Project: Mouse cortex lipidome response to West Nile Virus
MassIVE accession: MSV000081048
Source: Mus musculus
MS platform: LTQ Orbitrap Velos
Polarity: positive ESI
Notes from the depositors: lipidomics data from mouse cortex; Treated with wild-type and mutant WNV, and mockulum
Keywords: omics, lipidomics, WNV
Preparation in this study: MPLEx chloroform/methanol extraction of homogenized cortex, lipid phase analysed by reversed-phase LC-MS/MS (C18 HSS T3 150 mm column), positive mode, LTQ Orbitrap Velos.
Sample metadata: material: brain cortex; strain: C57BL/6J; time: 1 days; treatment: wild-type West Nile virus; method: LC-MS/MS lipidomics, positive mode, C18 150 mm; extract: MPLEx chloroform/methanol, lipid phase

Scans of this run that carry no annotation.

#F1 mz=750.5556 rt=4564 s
361.4012,22.8;
364.2309,48.7;
365.3264,35.6;
366.3445,18.9;
386.4048,9.8;
387.1988,16.3;
390.2009,89.3;
392.4557,5.9;
480.0132,9.3;
486.3382,4.6;
587.4710,5.1;
602.6331,4.5;
609.5869,100.0;
618.4379,7.3;
641.6578,5.1;
649.4979,8.7;
652.2612,4.3;
653.0582,4.4;
658.6323,4.9;
663.5383,5.1;
665.4927,5.9;
692.5759,8.7;
704.5585,4.5;
707.5879,8.0;
715.5522,13.1;
731.5631,16.4;
732.6448,61.2;
733.7274,53.9

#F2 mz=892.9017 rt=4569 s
253.1353,9.9;
367.4494,17.2;
381.4388,9.2;
387.3763,7.8;
395.4026,50.7;
423.4426,66.3;
451.4736,48.8;
479.5605,77.9;
480.4316,10.7;
493.6944,11.8;
535.6097,100.0;
563.6838,25.8;
585.4473,9.0;
658.7255,10.7;
679.6243,7.6;
703.7687,8.5;
709.4807,14.4;
727.7224,7.7;
746.0570,11.0;
752.6583,18.4;
757.6320,13.1;
807.0640,12.1;
808.5746,23.6;
833.5278,31.3;
849.8182,7.5;
867.8943,7.6;
874.8916,24.3;
875.7761,28.1

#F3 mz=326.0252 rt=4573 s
152.0620,2.3;
153.0697,9.3;
222.9917,2.3;
223.9775,6.4;
224.9783,67.9;
228.0933,2.2;
229.1005,3.2;
233.0358,16.2;
251.0464,7.5;
266.0050,38.2;
266.9890,100.0

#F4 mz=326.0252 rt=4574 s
101.0783,3.0;
123.0437,2.9;
138.1176,4.6;
180.0528,2.8;
191.0604,3.3;
199.1014,2.8;
208.1505,3.3;
209.1845,3.9;
211.0984,3.3;
213.0440,2.8;
238.0951,3.0;
241.1043,2.8;
252.2540,2.9;
255.2284,5.5;
265.1909,4.9;
266.1273,100.0;
267.1308,31.5;
268.2999,5.5;
269.1967,4.8;
281.2714,14.5;
282.1764,2.7;
284.2311,12.7;
285.2720,3.1;
291.3223,3.9;
294.2894,4.5;
307.3025,19.3;
308.2592,36.1;
309.1887,27.0

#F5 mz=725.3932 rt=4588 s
333.3208,19.2;
339.9305,19.5;
351.3714,97.9;
355.3472,4.4;
361.2373,10.8;
362.3024,13.6;
364.2686,49.8;
365.2922,39.1;
423.1680,7.6;
424.1941,4.6;
425.2754,4.7;
495.1949,4.9;
531.1370,4.7;
605.7020,8.5;
607.4900,4.5;
627.5707,100.0;
628.5062,4.9;
644.2189,6.0;
665.4917,10.3;
666.5824,18.6;
680.5862,15.2;
682.4218,6.6;
689.4651,11.5;
697.7292,6.1;
706.6746,17.3;
707.5533,51.4;
708.4194,56.3;
709.1633,8.3

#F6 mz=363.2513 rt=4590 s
99.0405,35.7;
148.9831,20.8;
195.1246,2.3;
223.2283,2.7;
245.1418,3.0;
247.0304,100.0;
257.1846,5.2;
265.1465,19.4;
295.2624,2.0;
302.9646,5.6;
305.1690,5.5;
307.1494,4.0;
317.2228,4.2;
318.1235,2.6;
319.1274,2.2;
321.0594,2.7;
322.0669,2.7;
327.2381,3.0;
345.1882,39.0;
346.1662,8.9

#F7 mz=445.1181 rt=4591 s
198.1794,6.2;
223.1167,9.1;
263.0009,7.5;
283.1523,5.9;
291.3367,5.2;
304.1318,8.8;
311.2818,14.4;
313.1485,9.4;
324.8197,8.9;
341.0281,10.8;
347.1288,5.4;
357.0513,29.1;
371.2749,6.0;
381.1037,5.2;
383.2338,5.2;
385.2461,14.7;
387.2869,8.6;
389.1891,6.7;
399.7256,4.9;
403.7744,4.8;
409.1262,6.6;
414.9307,7.4;
418.2494,10.8;
426.3026,14.6;
427.2956,23.5;
428.4195,17.6;
429.1040,100.0;
429.8565,5.2

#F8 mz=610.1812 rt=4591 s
149.0446,17.4;
167.0555,2.2;
221.0834,29.2;
239.0942,12.4;
255.2299,2.4;
266.9980,4.0;
281.0511,13.3;
283.2625,9.6;
285.0090,35.2;
299.0612,16.3;
344.9738,3.1;
355.0692,100.0;
400.9840,9.1;
415.0337,7.3;
418.9940,4.8

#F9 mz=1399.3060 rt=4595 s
327.3882,4.0;
341.2890,3.7;
353.3161,5.0;
395.3966,4.0;
449.7734,5.1;
490.4698,3.6;
532.2860,5.1;
551.0673,4.9;
661.6990,4.0;
748.7211,6.1;
787.9463,5.8;
850.4835,3.8;
861.0314,4.1;
887.8381,3.7;
921.1627,5.4;
953.9801,6.1;
998.0667,5.4;
1063.3300,4.6;
1078.9417,5.6;
1079.9808,4.9;
1147.7642,7.0;
1151.2727,5.9;
1165.2435,4.9;
1192.8307,4.3;
1273.7256,6.3;
1287.1697,5.7;
1383.2915,100.0;
1383.9707,4.3

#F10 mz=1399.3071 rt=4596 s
303.2455,12.4;
413.3310,10.1;
489.5412,23.3;
531.6225,19.1;
556.2319,11.9;
587.7126,11.2;
613.4591,12.1;
641.8182,9.3;
714.1200,14.0;
731.7407,8.5;
745.6110,8.4;
781.6793,7.0;
817.9905,15.1;
856.0499,13.8;
929.9673,19.7;
1034.3323,12.3;
1075.9288,17.5;
1197.8210,17.2;
1272.1366,10.9;
1300.5417,12.3;
1301.4506,10.4;
1339.2017,11.2;
1341.3344,17.2;
1354.5973,8.9;
1364.3270,8.9;
1366.6433,9.2;
1381.8572,100.0;
1383.5999,16.4

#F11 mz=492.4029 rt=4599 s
270.2468,2.2;
289.3461,2.1;
329.2364,2.1;
376.4494,2.0;
432.3412,3.7;
434.2767,2.7;
435.7623,2.3;
447.3683,100.0;
450.3824,2.6;
456.4659,4.1;
457.3461,3.7;
474.3835,27.3;
475.4167,5.1;
483.7129,7.1

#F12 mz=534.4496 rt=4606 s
173.1701,9.1;
247.0683,9.5;
270.1625,6.3;
306.1081,5.5;
327.2151,6.1;
362.3753,7.1;
377.1646,6.5;
393.4615,11.8;
395.2196,8.2;
438.5048,10.4;
446.8976,5.5;
449.3378,6.5;
457.3831,8.6;
473.6929,23.1;
474.5682,33.3;
475.2820,5.4;
476.3922,24.6;
478.5446,7.8;
489.3860,8.6;
490.4745,7.2;
492.1964,6.8;
499.3987,20.3;
500.3991,6.2;
505.4028,10.8;
516.3381,98.0;
517.3508,100.0;
518.0380,6.3;
525.8121,13.7

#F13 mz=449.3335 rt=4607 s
85.1155,8.4;
99.1030,9.2;
142.1002,21.7;
155.1225,6.0;
169.0348,7.1;
253.2140,7.5;
279.1261,5.9;
289.1851,10.8;
290.2359,32.2;
291.1556,34.5;
307.3069,10.3;
308.2642,14.1;
309.2441,9.5;
333.2342,9.0;
347.2710,7.4;
361.0560,6.2;
388.1457,11.5;
389.1635,14.5;
391.1623,13.1;
393.2817,16.7;
395.3732,7.6;
403.4014,6.3;
406.4257,8.7;
407.1908,8.0;
413.5049,25.7;
431.2898,100.0;
432.3658,10.4;
433.0800,8.5

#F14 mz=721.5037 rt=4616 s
184.0238,22.2;
311.1036,15.4;
435.3211,12.7;
451.3216,11.0;
459.4227,15.7;
465.3035,18.2;
505.4534,12.1;
534.4066,13.8;
552.7051,11.0;
578.6750,18.0;
579.6134,23.8;
580.6894,50.0;
581.4395,10.2;
594.5789,10.3;
606.6650,60.4;
629.6428,17.6;
635.3134,17.8;
645.8496,12.2;
660.9779,22.3;
661.6379,34.9;
663.3987,18.0;
679.8390,14.7;
685.2180,19.9;
691.1915,11.6;
703.6947,91.5;
704.6908,100.0;
705.5840,13.9;
713.6302,10.1

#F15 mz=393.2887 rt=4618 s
113.0955,9.7;
114.1248,6.4;
123.0757,4.9;
148.9068,16.4;
150.1282,5.8;
151.0138,5.4;
171.1032,4.9;
173.0901,4.8;
191.2068,7.9;
209.1608,5.5;
253.1100,13.3;
263.1933,6.2;
265.2595,8.6;
279.1656,17.3;
280.1411,20.1;
281.0093,23.5;
285.0905,9.6;
317.2487,5.3;
321.1812,5.6;
322.2319,10.5;
331.3640,4.9;
333.1926,32.3;
335.1909,11.0;
347.2424,12.7;
349.2907,5.2;
375.3201,100.0;
376.1598,20.2;
384.1223,11.4

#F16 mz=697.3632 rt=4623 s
179.2093,2.1;
293.2766,2.5;
305.3214,9.3;
311.3000,18.2;
312.3134,3.7;
323.3095,74.3;
339.9888,17.7;
489.5360,2.0;
564.4714,2.2;
573.6708,2.7;
577.7805,2.0;
599.5825,37.0;
637.4883,10.4;
638.4002,4.1;
641.4708,3.6;
649.7240,3.3;
652.6069,4.0;
678.4969,5.8;
680.2782,100.0;
682.7278,3.1

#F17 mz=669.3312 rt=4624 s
277.3151,16.1;
283.2895,17.7;
284.2327,3.3;
295.2958,100.0;
311.3462,28.4;
312.3021,9.0;
320.8497,3.1;
339.9859,24.9;
368.4017,3.6;
394.0700,3.2;
455.1263,2.8;
464.1022,5.5;
469.5714,3.1;
481.4206,3.2;
483.4829,3.6;
550.9005,4.0;
568.4633,2.9;
569.4205,3.4;
571.4654,2.9;
608.9108,3.3;
609.6128,9.7;
610.9433,12.3;
613.3743,3.9;
625.9044,2.9;
633.4337,5.0;
651.0885,21.8;
652.2011,87.8;
661.0231,3.6

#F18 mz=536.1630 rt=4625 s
147.0655,5.1;
149.0445,65.2;
167.0551,13.6;
221.0837,13.6;
223.0627,11.7;
225.0421,4.4;
239.0937,5.6;
281.0506,89.2;
299.0610,100.0;
320.9156,2.2;
326.9656,7.7;
341.0165,10.6;
344.9755,22.3;
359.0272,15.6;
415.0351,49.5;
417.8560,8.7;
476.8697,6.6

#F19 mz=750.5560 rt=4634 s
359.2916,4.1;
361.2916,14.0;
364.2611,51.0;
365.2903,23.6;
366.2485,23.0;
385.2871,8.7;
386.2525,11.7;
387.3399,16.4;
390.3011,100.0;
392.4149,3.8;
563.5299,6.1;
605.6075,3.8;
609.5238,79.7;
632.4656,4.4;
652.5640,4.9;
656.3900,3.5;
662.3802,6.2;
690.5647,5.3;
691.9467,5.4;
692.7172,4.0;
693.7471,3.2;
705.4670,4.6;
706.7640,7.3;
707.5575,16.7;
711.9366,4.8;
715.6871,8.6;
732.4354,72.1;
733.7357,35.6

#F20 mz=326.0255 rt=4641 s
137.1728,3.1;
139.1561,3.6;
183.1593,12.4;
184.2085,2.8;
186.1420,3.3;
195.0778,3.5;
220.2765,3.0;
222.1051,3.4;
238.2415,4.1;
239.1833,3.6;
251.1550,6.1;
262.3132,2.7;
263.1064,6.7;
265.2566,12.2;
266.0983,100.0;
267.0528,64.8;
268.1268,10.7;
279.2585,9.0;
280.0894,3.1;
281.2777,4.7;
284.1705,5.1;
289.2760,3.4;
290.3542,12.2;
291.3347,3.8;
298.1468,5.8;
307.2999,12.8;
308.2811,44.4;
309.2200,27.4

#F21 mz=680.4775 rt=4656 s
295.2643,3.4;
383.2872,3.5;
405.3590,3.9;
417.4452,3.6;
424.2888,6.9;
475.3724,5.2;
538.3682,3.4;
539.2289,6.2;
567.3042,4.4;
568.2864,21.0;
571.4693,4.0;
581.9750,3.4;
590.4591,5.3;
599.2091,3.4;
604.5076,5.2;
620.5199,16.5;
621.2330,5.6;
622.4595,9.0;
623.5036,6.2;
624.4401,55.1;
625.1709,6.4;
628.6241,4.2;
637.3593,4.8;
644.4017,4.9;
645.5278,20.2;
662.4324,100.0;
663.4928,76.3;
665.2622,7.0

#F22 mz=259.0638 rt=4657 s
90.0892,13.4;
97.1006,2.1;
131.0479,9.5;
139.1035,6.5;
147.0860,3.3;
149.0169,5.8;
156.8989,5.3;
175.1360,21.8;
185.1809,4.2;
187.2003,4.7;
197.1036,6.1;
199.1219,9.7;
202.9495,7.5;
211.1265,2.4;
213.1027,14.1;
214.1888,2.7;
217.1117,25.5;
217.9944,2.0;
224.1405,3.9;
230.2285,18.5;
231.2449,19.2;
232.1178,2.5;
241.2017,100.0;
242.1754,20.6

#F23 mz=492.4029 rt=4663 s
407.1971,2.0;
432.3407,7.4;
434.3090,2.7;
447.2691,100.0;
457.3258,5.1;
474.3533,20.1;
475.3234,11.4;
483.5421,3.4;
492.4029,11.7

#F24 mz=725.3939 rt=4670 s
325.2938,6.5;
333.4088,15.5;
339.9343,23.3;
351.3662,93.3;
361.2710,9.8;
362.2682,17.3;
364.2120,56.2;
365.2768,27.1;
369.2617,4.9;
387.2188,5.5;
469.3655,4.7;
539.7129,4.4;
577.4160,7.1;
583.3751,6.5;
605.6010,14.4;
626.5801,7.4;
627.5345,100.0;
649.4957,6.8;
665.5848,19.6;
666.5013,11.1;
667.9182,7.7;
680.5955,6.6;
681.4824,14.8;
682.5415,4.5;
689.7773,12.4;
706.5916,23.1;
707.6122,72.7;
708.3875,65.5

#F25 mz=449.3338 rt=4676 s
85.0950,6.4;
141.1265,24.1;
142.1634,10.9;
165.1732,3.5;
289.1390,7.8;
290.2703,23.8;
291.2988,20.1;
305.3658,3.8;
307.1767,8.4;
308.1638,4.1;
309.2113,6.7;
323.2825,5.4;
364.2389,4.0;
365.1851,3.7;
377.3412,7.6;
387.3643,4.4;
389.1756,14.5;
391.3493,13.1;
403.3625,5.0;
404.0963,3.7;
405.4821,3.7;
407.0417,3.4;
413.3201,11.8;
427.4096,3.7;
431.3453,100.0;
432.1943,19.6;
433.3088,7.4;
440.5356,13.0

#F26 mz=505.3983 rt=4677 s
235.1665,4.1;
249.2151,4.4;
265.1276,4.0;
283.1658,4.2;
285.1230,5.2;
297.2352,5.0;
311.2126,4.6;
359.3731,5.0;
375.1782,6.5;
417.2488,9.2;
423.2080,7.3;
427.2186,7.7;
431.1204,6.1;
431.7884,4.2;
439.5056,6.9;
444.4333,5.2;
445.3857,26.7;
446.6518,10.1;
447.8737,7.6;
459.5392,8.8;
461.4651,3.8;
463.5267,4.8;
470.4884,5.9;
471.3696,6.3;
477.3430,6.0;
487.4723,100.0;
488.5551,42.2;
496.6798,18.9

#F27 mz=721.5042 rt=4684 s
184.0268,60.0;
385.2337,9.6;
417.4381,10.0;
501.2492,11.1;
515.3340,10.3;
520.4802,9.6;
533.4958,13.7;
547.0946,13.4;
561.4574,10.6;
580.6638,69.0;
595.3082,14.0;
606.6212,58.5;
623.6280,33.1;
635.8889,12.5;
647.4116,11.6;
649.5179,10.1;
660.4890,17.4;
661.5349,29.4;
663.4789,20.1;
665.1177,17.8;
675.6082,21.4;
676.7896,10.7;
685.4023,15.3;
689.5769,13.3;
702.8640,65.3;
703.7008,100.0;
704.3978,47.8;
712.3511,10.4

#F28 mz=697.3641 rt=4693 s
209.0823,5.5;
287.2364,4.6;
305.2826,24.1;
311.2188,36.5;
323.3218,99.6;
329.2561,4.1;
332.7639,4.7;
335.3336,3.5;
340.0232,26.1;
341.2238,6.0;
483.3728,4.6;
510.4909,4.0;
571.7119,3.9;
577.5139,25.7;
588.1667,4.0;
595.3258,3.5;
598.8709,9.7;
599.5788,100.0;
612.2122,6.0;
623.4124,5.2;
636.8683,15.9;
637.5947,9.5;
652.6457,5.3;
661.4482,4.3;
669.3701,4.4;
678.8040,24.4;
679.7439,76.1;
680.4174,85.5

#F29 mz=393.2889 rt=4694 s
113.0867,4.0;
133.0183,4.2;
137.0952,4.2;
149.0872,4.4;
149.9984,7.5;
151.0395,9.1;
154.9446,4.9;
177.0520,6.1;
193.1424,4.3;
239.0769,4.1;
246.1478,3.9;
261.0660,5.0;
281.3151,12.1;
287.1726,10.3;
291.2783,8.4;
305.2154,8.7;
311.1459,6.1;
319.2575,15.8;
322.0945,4.4;
333.1930,14.8;
335.3171,13.7;
347.2909,9.4;
348.9373,10.3;
351.1021,8.6;
357.2900,5.2;
363.2280,4.4;
375.2018,100.0;
376.3560,9.4

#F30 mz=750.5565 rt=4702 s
359.2468,4.6;
361.3338,24.9;
364.2724,49.1;
365.2302,31.9;
366.2930,14.5;
385.3844,6.1;
386.3547,14.7;
387.4467,20.6;
390.2600,100.0;
607.5935,6.2;
609.6135,99.3;
651.9171,3.6;
652.6265,12.1;
665.3368,5.4;
670.7205,4.3;
680.9344,4.6;
687.9457,5.6;
689.7118,14.0;
690.5392,5.6;
692.3192,8.5;
693.1169,5.2;
705.6978,3.9;
707.5935,13.3;
715.6864,6.3;
731.9802,6.2;
732.6239,56.7;
733.8108,21.2;
741.8843,12.6

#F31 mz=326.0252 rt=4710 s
123.1401,2.8;
137.1184,2.2;
209.0674,2.9;
213.0929,2.9;
223.2697,2.0;
238.0647,3.9;
240.1227,3.9;
253.0789,2.9;
264.2530,3.9;
265.9704,100.0;
266.9909,41.4;
268.0986,6.7;
270.1765,2.9;
280.3224,5.4;
281.1529,4.0;
283.3541,8.5;
290.2539,2.5;
291.2732,2.5;
307.2981,18.3;
308.2426,29.3;
309.2142,8.8

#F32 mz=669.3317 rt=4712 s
277.2842,17.3;
283.2243,39.1;
295.2455,93.9;
311.2929,65.8;
312.2693,26.5;
339.9993,16.0;
383.1823,7.0;
413.1574,10.3;
475.4083,7.5;
488.4010,6.5;
498.8996,10.5;
502.0289,7.5;
535.0206,13.0;
550.8829,14.0;
566.9687,14.3;
569.2476,12.5;
571.6584,7.5;
581.5529,9.0;
584.3533,12.9;
587.1215,6.8;
591.3993,7.3;
609.2366,48.2;
609.9819,21.3;
610.9645,44.8;
624.8818,7.6;
626.1858,7.8;
651.1649,90.4;
652.2605,100.0

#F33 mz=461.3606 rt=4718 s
99.0661,10.3;
141.1558,32.6;
155.1475,16.6;
171.1698,10.2;
255.1064,7.6;
269.1296,18.3;
289.1485,60.5;
303.1548,49.1;
307.1076,18.8;
321.3948,17.1;
326.2724,8.3;
329.2804,11.1;
373.2350,13.7;
375.1715,7.2;
376.7755,7.6;
387.3686,17.7;
399.2745,8.0;
401.1888,22.7;
403.2987,34.4;
405.2241,15.4;
415.3454,8.7;
419.3401,9.0;
425.3237,9.6;
443.3474,100.0;
444.3587,42.1;
445.6613,10.2;
452.6562,6.4;
461.3661,89.2

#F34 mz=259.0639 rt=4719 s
81.0866,7.9;
101.0556,19.1;
109.0225,18.8;
123.1255,19.0;
135.1788,11.8;
157.0697,24.4;
171.1928,16.5;
175.1327,10.0;
179.1938,22.6;
197.1122,14.4;
198.1431,18.2;
199.0385,78.9;
201.0466,14.1;
203.0729,25.0;
211.1335,18.9;
213.1254,100.0;
215.1592,23.8;
216.1581,36.1;
217.1673,40.7;
223.0537,29.1;
224.0822,12.4;
225.2729,14.8;
231.1627,45.4;
238.1909,14.9;
240.2640,68.5;
241.1295,85.2;
242.1731,59.0;
251.1686,7.3

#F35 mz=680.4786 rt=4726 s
236.1448,4.6;
265.1701,3.8;
353.2557,4.8;
397.2891,4.6;
404.2491,5.7;
446.2382,6.8;
449.4479,3.9;
469.4185,5.7;
492.2723,4.8;
497.7561,4.0;
501.4535,4.5;
508.3942,4.1;
522.2142,6.8;
532.4320,4.1;
561.4476,7.0;
569.5068,3.8;
574.4367,3.9;
592.4099,7.6;
595.2548,6.2;
606.1898,6.5;
620.4009,11.7;
622.4465,6.3;
623.4291,5.4;
624.4490,89.6;
645.6318,4.7;
653.0948,5.4;
662.4066,100.0;
663.5000,47.0

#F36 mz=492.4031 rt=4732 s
270.2996,5.6;
404.2575,2.3;
406.8141,2.4;
411.1845,2.2;
432.2633,5.7;
433.2410,2.8;
447.3569,100.0;
456.5352,2.5;
474.5077,16.3;
475.3112,8.9;
484.0161,3.7

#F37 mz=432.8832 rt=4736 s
208.9080,7.8;
210.8946,8.7;
269.0114,2.2;
318.9001,11.1;
320.8697,100.0;
322.8622,79.2;
415.2638,8.3

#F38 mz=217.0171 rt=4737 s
80.9973,3.1;
111.1374,9.7;
115.1004,13.3;
117.0930,7.8;
119.0955,6.5;
129.0977,14.6;
143.0832,5.7;
147.1465,11.7;
155.0266,32.3;
157.0750,68.6;
157.8755,4.5;
159.1880,9.1;
161.1327,14.1;
172.0495,6.1;
173.0852,87.3;
175.8380,11.2;
181.1281,3.9;
199.0543,100.0;
200.1380,5.4

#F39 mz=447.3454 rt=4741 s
85.0277,15.3;
141.0176,60.8;
149.1290,6.1;
167.0145,2.0;
289.0617,100.0;
307.1418,32.7;
429.3879,7.3

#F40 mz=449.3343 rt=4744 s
99.1252,5.0;
141.1687,15.3;
142.1600,19.9;
283.1797,4.7;
288.9096,14.3;
290.1119,30.8;
291.1498,30.8;
308.1832,4.4;
309.2728,6.9;
316.9947,5.3;
324.1537,4.8;
342.8823,4.7;
346.9415,7.5;
349.1445,7.1;
352.2251,7.2;
361.2493,11.5;
367.1499,15.6;
375.2256,7.7;
388.7310,6.8;
389.3849,9.2;
390.1936,7.9;
391.2153,13.3;
403.3893,14.0;
405.2216,5.8;
413.4697,8.6;
431.3076,100.0;
432.3452,31.4;
433.1448,9.9

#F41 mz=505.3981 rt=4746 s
183.1245,6.0;
283.1292,5.4;
285.1402,8.3;
297.2441,4.5;
339.3328,5.5;
357.1440,5.8;
389.3018,8.2;
399.1962,5.6;
401.2178,4.6;
417.3668,5.2;
420.9512,4.6;
430.3200,6.1;
431.2818,6.4;
444.4095,11.8;
445.3742,17.6;
447.1783,16.5;
448.4370,4.9;
459.4059,10.5;
460.6906,4.8;
461.4576,5.4;
463.2912,9.7;
469.4993,7.6;
477.5318,8.3;
478.3331,11.0;
487.3578,100.0;
488.2461,25.5;
489.0126,5.7;
496.9403,9.7

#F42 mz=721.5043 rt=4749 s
184.0114,27.1;
195.1495,11.8;
329.2444,8.2;
405.3640,7.8;
464.2864,11.7;
477.2970,12.8;
485.2907,7.4;
532.5750,7.8;
533.4481,12.1;
545.3959,7.5;
546.1890,8.8;
580.6815,27.3;
589.6043,8.8;
594.4709,10.4;
606.6003,22.0;
615.7271,12.2;
633.4042,10.2;
639.3232,12.7;
645.3258,12.1;
658.3090,11.1;
661.3950,52.0;
663.3236,32.1;
676.5193,28.3;
677.4790,8.8;
685.9077,13.5;
689.8463,10.8;
703.7837,100.0;
704.7678,33.5

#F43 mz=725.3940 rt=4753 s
333.2935,8.0;
340.0598,7.8;
351.2630,57.9;
361.2999,9.8;
362.2833,4.2;
364.2624,22.2;
365.2634,22.2;
582.5702,4.0;
601.5955,5.3;
605.6703,12.5;
626.4352,8.5;
627.6083,100.0;
640.3101,5.5;
643.2035,5.2;
665.3606,11.7;
666.3713,8.8;
667.4332,5.6;
680.4010,6.4;
681.5310,14.6;
682.6732,9.8;
689.5981,5.6;
695.2153,4.0;
698.4950,5.4;
705.2457,4.1;
706.6218,18.0;
707.6953,37.1;
708.5051,25.3;
709.1149,5.9

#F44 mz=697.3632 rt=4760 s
238.9328,3.0;
305.3283,15.5;
311.2408,27.6;
312.3808,6.4;
323.3002,72.2;
339.8989,23.9;
387.3393,2.8;
441.2623,4.0;
493.3403,3.9;
521.2880,2.9;
522.3561,3.9;
535.3572,3.9;
553.4957,4.4;
577.5035,18.2;
599.4833,100.0;
605.5332,2.9;
611.8784,8.8;
623.3986,5.3;
636.6202,4.5;
637.2944,9.2;
639.1835,5.7;
641.8591,3.6;
653.1939,6.2;
661.3803,6.1;
662.3098,2.9;
669.5814,2.8;
679.0131,38.1;
680.2166,76.1

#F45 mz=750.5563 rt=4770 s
184.1666,5.9;
361.3768,22.3;
364.3139,54.0;
365.2010,41.1;
385.3953,8.3;
386.3846,24.8;
387.3682,24.2;
390.2363,100.0;
412.3501,6.5;
493.4600,7.3;
607.7601,6.3;
609.6299,68.0;
651.5706,11.0;
652.5670,18.5;
665.2413,7.9;
676.6134,6.8;
690.4724,28.6;
691.2153,6.5;
692.1896,8.0;
704.6364,9.7;
705.8555,19.8;
707.5697,35.0;
708.5179,7.0;
714.3033,9.8;
715.4030,22.4;
731.8702,20.8;
732.6711,77.1;
733.7020,21.6

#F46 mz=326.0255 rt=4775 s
223.9777,4.0;
224.9782,30.0;
233.0355,2.1;
266.0049,41.0;
266.9889,100.0

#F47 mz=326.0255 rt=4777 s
91.0426,2.1;
127.0410,2.6;
149.1497,5.4;
151.0768,3.4;
155.8029,4.0;
214.0839,2.3;
221.1830,2.8;
222.1617,5.5;
238.1312,6.2;
241.0821,5.0;
244.8855,2.4;
252.1127,2.3;
259.2909,2.1;
264.8604,5.6;
265.9106,100.0;
266.9528,32.0;
268.0270,7.8;
269.0779,2.7;
272.0508,2.1;
284.1424,6.1;
285.1379,2.6;
304.0726,3.3;
307.1956,19.4;
308.1666,30.4;
309.2365,19.8

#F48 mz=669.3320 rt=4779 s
283.1945,44.5;
295.2579,99.2;
312.2296,23.1;
340.0406,77.1;
341.1747,14.5;
397.1508,15.3;
439.3388,10.5;
441.2791,8.5;
450.3635,8.9;
481.3150,21.3;
521.2933,10.2;
527.9280,8.6;
541.3382,8.3;
550.6636,22.9;
563.8431,12.4;
566.9618,21.7;
580.2159,9.6;
584.3077,21.1;
587.1945,9.0;
594.5040,10.4;
609.2166,43.3;
610.2511,23.8;
611.1104,35.4;
625.2125,9.5;
649.9169,15.7;
650.8458,14.5;
651.6148,79.7;
652.2981,100.0

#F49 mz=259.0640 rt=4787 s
67.0731,3.4;
90.0724,12.6;
101.1380,3.1;
124.9990,3.7;
156.9770,21.6;
159.1104,9.7;
161.1202,8.5;
163.0438,4.0;
168.0820,2.8;
173.0301,2.8;
175.1928,4.1;
177.1452,4.9;
181.1361,5.0;
185.0876,13.4;
199.0786,29.0;
201.0618,5.9;
202.2425,7.1;
203.1126,18.0;
211.0587,8.5;
213.1437,37.5;
214.0188,8.3;
214.9402,5.7;
217.0630,47.4;
223.0423,3.8;
230.1974,4.8;
231.2273,6.3;
241.1544,100.0;
242.1557,19.5

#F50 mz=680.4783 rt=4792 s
259.0732,3.0;
290.0952,4.1;
366.3850,3.1;
371.1010,4.1;
378.2240,3.0;
448.4694,3.9;
450.2392,3.1;
470.5481,7.2;
518.4798,3.4;
545.2209,4.9;
550.4302,4.1;
567.5169,4.9;
593.3407,3.2;
595.1467,7.2;
598.0219,4.8;
598.6429,4.7;
606.4711,3.8;
608.3929,12.4;
620.5815,6.7;
622.3723,9.0;
624.4228,45.3;
645.0961,6.7;
650.1744,4.6;
651.7240,3.8;
662.4768,100.0;
663.4608,44.5;
664.0643,6.6;
671.4128,9.8

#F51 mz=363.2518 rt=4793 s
89.0602,2.1;
99.0546,34.9;
123.1606,2.5;
148.9139,29.6;
177.1193,4.9;
193.1261,3.2;
195.1056,4.1;
205.0865,2.1;
219.2540,3.2;
247.0404,100.0;
251.1607,2.3;
263.1470,2.0;
265.0517,18.0;
275.2646,4.0;
277.9135,2.9;
286.9946,2.5;
303.1100,12.7;
305.1441,4.8;
307.0779,3.5;
317.1986,2.8;
319.2857,2.5;
327.2830,5.0;
345.1984,33.2;
346.2361,8.3
